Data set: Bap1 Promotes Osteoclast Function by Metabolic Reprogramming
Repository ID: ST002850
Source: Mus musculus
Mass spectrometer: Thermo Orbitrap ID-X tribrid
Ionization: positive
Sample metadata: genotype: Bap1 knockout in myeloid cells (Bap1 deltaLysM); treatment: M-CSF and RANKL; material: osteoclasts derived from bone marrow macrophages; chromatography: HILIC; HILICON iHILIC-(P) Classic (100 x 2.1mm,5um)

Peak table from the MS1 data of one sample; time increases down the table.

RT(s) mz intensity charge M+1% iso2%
707 946.795 1.4e4 - - -
707 466.842 1.3e4 - - -
707 568.868 1.3e4 - - -
707 85.221 1.1e4 - - -
709 128.957 1.2e5 - - -
709 274.920 6.0e4 - - -
709 234.926 5.2e4 - - -
709 128.959 5.2e4 - - -
709 128.960 3.8e4 - - -
709 274.923 3.1e4 - - -
709 234.928 2.9e4 - - -
709 168.951 2.8e4 - - -
709 168.942 2.6e4 - - -
709 128.963 2.0e4 - - -
709 128.943 2.0e4 - - -
709 928.758 2.0e4 - - -
709 168.953 1.4e4 - - -
709 85.220 1.4e4 - - -
709 217.105 8.8e3 - - -
711 380.900 1.0e5 - - -
711 234.912 8.3e4 - - -
711 173.479 6.5e4 - - -
711 234.911 5.7e4 - - -
711 274.901 5.4e4 - - -
711 400.903 3.9e4 - - -
711 720.775 3.2e4 - - -
711 715.798 2.9e4 - - -
711 589.826 2.5e4 - - -
711 735.807 2.5e4 - - -
711 340.897 1.9e4 - - -
711 620.825 1.5e4 - - -
711 332.869 1.3e4 - - -
711 622.811 1.1e4 - - -
711 652.850 1.1e4 - - -
712 630.785 1.1e5 - - -
712 714.767 6.8e4 - - -
712 169.949 4.0e4 - - -
712 314.903 3.6e4 - - -
712 652.767 3.0e4 - - -
712 704.807 2.9e4 - - -
712 673.806 2.9e4 - - -
712 684.798 2.7e4 - - -
712 212.936 2.6e4 - - -
712 804.758 2.3e4 - - -
712 693.815 2.3e4 - - -
712 798.749 1.9e4 - - -
712 527.887 1.9e4 - - -
712 622.797 1.7e4 - - -
712 129.139 1.6e4 - - -
712 464.857 1.4e4 - - -
712 527.825 1.3e4 - - -
714 648.821 1.5e5 - - -
714 670.803 1.5e5 1 18 -
714 692.785 1.5e5 - - -
714 608.803 1.4e5 - - -
714 546.803 1.2e5 - - -
714 502.813 1.1e5 - - -
714 732.804 1.1e5 - - -
714 173.478 7.4e4 - - -
714 754.785 6.8e4 - - -
714 568.784 6.3e4 - - -
714 332.895 6.3e4 - - -
714 104.992 5.6e4 - - -
714 816.786 4.9e4 - - -
714 838.768 4.8e4 - - -
714 710.821 3.9e4 - - -
714 776.767 3.5e4 - - -
714 626.839 2.8e4 - - -
714 662.817 2.5e4 - - -
714 757.789 2.5e4 - - -
714 266.923 2.3e4 - - -
714 832.759 2.2e4 - - -
714 984.749 1.9e4 - - -
714 794.804 1.8e4 - - -
714 631.816 1.8e4 - - -
714 788.790 1.8e4 - - -
714 128.947 1.6e4 - - -
714 736.750 1.3e4 - - -
714 478.851 1.2e4 - - -
714 128.909 9.9e3 - - -
716 564.839 1.2e5 1 10 -
716 542.857 1.1e5 - - -
716 480.857 9.8e4 - - -
716 186.918 8.0e4 - - -
716 562.776 5.6e4 - - -
716 144.924 4.4e4 - - -
716 438.859 3.9e4 - - -
716 646.759 3.8e4 - - -
716 770.759 3.7e4 - - -
716 584.758 3.6e4 - - -
716 900.768 3.5e4 - - -
716 518.787 3.4e4 - - -
716 730.741 2.8e4 - - -
716 250.884 2.5e4 - - -
716 854.742 2.3e4 - - -
716 642.810 2.2e4 - - -
716 916.741 1.8e4 - - -
716 588.819 1.3e4 - - -
716 330.877 1.2e4 - - -
716 678.790 1.2e4 - - -
716 604.793 1.2e4 - - -
717 478.794 1.4e5 - - -
717 224.912 1.3e5 - - -
717 434.830 1.1e5 - - -
717 540.795 8.7e4 - - -
717 518.813 8.5e4 - - -
717 268.902 7.4e4 - - -
717 624.777 7.3e4 - - -
717 686.777 7.1e4 - - -
717 428.796 6.7e4 - - -
717 580.813 6.3e4 - - -
717 664.795 6.2e4 - - -
717 708.759 6.0e4 - - -
717 558.831 5.0e4 - - -
717 312.892 3.3e4 - - -
717 348.869 2.8e4 - - -
717 374.866 2.7e4 - - -
717 640.751 2.4e4 - - -
717 480.792 1.9e4 - - -
717 454.833 1.9e4 - - -
717 436.828 1.7e4 - - -
717 186.924 1.3e4 - - -
717 534.761 1.2e4 - - -
717 542.793 1.1e4 - - -
717 605.799 8.8e3 - - -
717 72.720 6.7e3 - - -
719 456.812 1.3e5 - - -
719 350.848 1.3e5 - - -
719 388.804 1.0e5 - - -
719 602.795 7.5e4 - - -
719 494.768 5.3e4 - - -
719 496.831 5.2e4 - - -
719 748.777 3.8e4 - - -
719 284.838 3.3e4 - - -
719 414.820 3.2e4 - - -
719 450.804 3.1e4 - - -
719 80.954 2.7e4 - - -
719 702.751 2.5e4 - - -
719 680.769 2.5e4 - - -
719 618.769 2.4e4 - - -
719 596.787 2.4e4 - - -
719 556.768 2.3e4 - - -
719 390.802 2.2e4 - - -
719 724.733 2.1e4 - - -
719 534.787 2.0e4 - - -
719 786.732 1.9e4 - - -
719 764.751 1.5e4 - - -
719 649.825 1.5e4 - - -
719 386.837 1.3e4 - - -
719 668.741 1.3e4 - - -
719 160.905 1.1e4 - - -
719 600.732 1.1e4 - - -
719 284.876 1.1e4 - - -
719 338.806 9.8e3 - - -
719 164.898 9.7e3 - - -
721 322.832 1.4e5 - - -
721 282.840 1.3e5 - - -
721 472.786 3.8e4 - - -
721 144.932 3.3e4 - - -
721 324.830 3.1e4 - - -
721 302.855 2.7e4 - - -
721 366.822 2.6e4 - - -
721 404.778 2.1e4 - - -
721 96.928 1.8e4 - - -
721 352.846 1.6e4 - - -
721 574.805 1.6e4 - - -
721 792.742 1.5e4 - - -
721 430.794 1.4e4 - - -
721 488.760 1.3e4 - - -
721 298.813 1.1e4 - - -
721 746.715 1.1e4 - - -
721 218.866 8.5e3 - - -
721 144.936 7.9e3 - - -
721 444.770 7.0e3 - - -
721 270.900 6.7e3 - - -
723 176.875 1.2e5 - - -
723 202.892 4.1e4 - - -
723 342.847 2.2e4 - - -
723 458.810 2.0e4 - - -
723 696.742 7.6e3 - - -
724 94.930 1.1e5 - - -
724 216.868 3.1e4 - - -
724 178.873 2.2e4 - - -
724 318.829 1.1e4 - - -
724 634.743 7.4e3 - - -
726 146.980 9.4e4 - - -
726 280.873 4.4e4 - - -
726 186.944 3.2e3 - - -
728 212.095 9.4e4 - - -
728 94.930 8.9e4 - - -
728 258.891 4.1e4 - - -
728 243.218 5.2e3 - - -
730 296.847 1.7e4 - - -
730 358.821 6.4e3 - - -
731 176.971 1.3e5 - - -
731 111.080 5.3e3 - - -
731 132.077 5.2e3 - - -
731 184.133 4.5e3 - - -
733 198.953 7.2e4 - - -
733 236.909 3.9e4 - - -
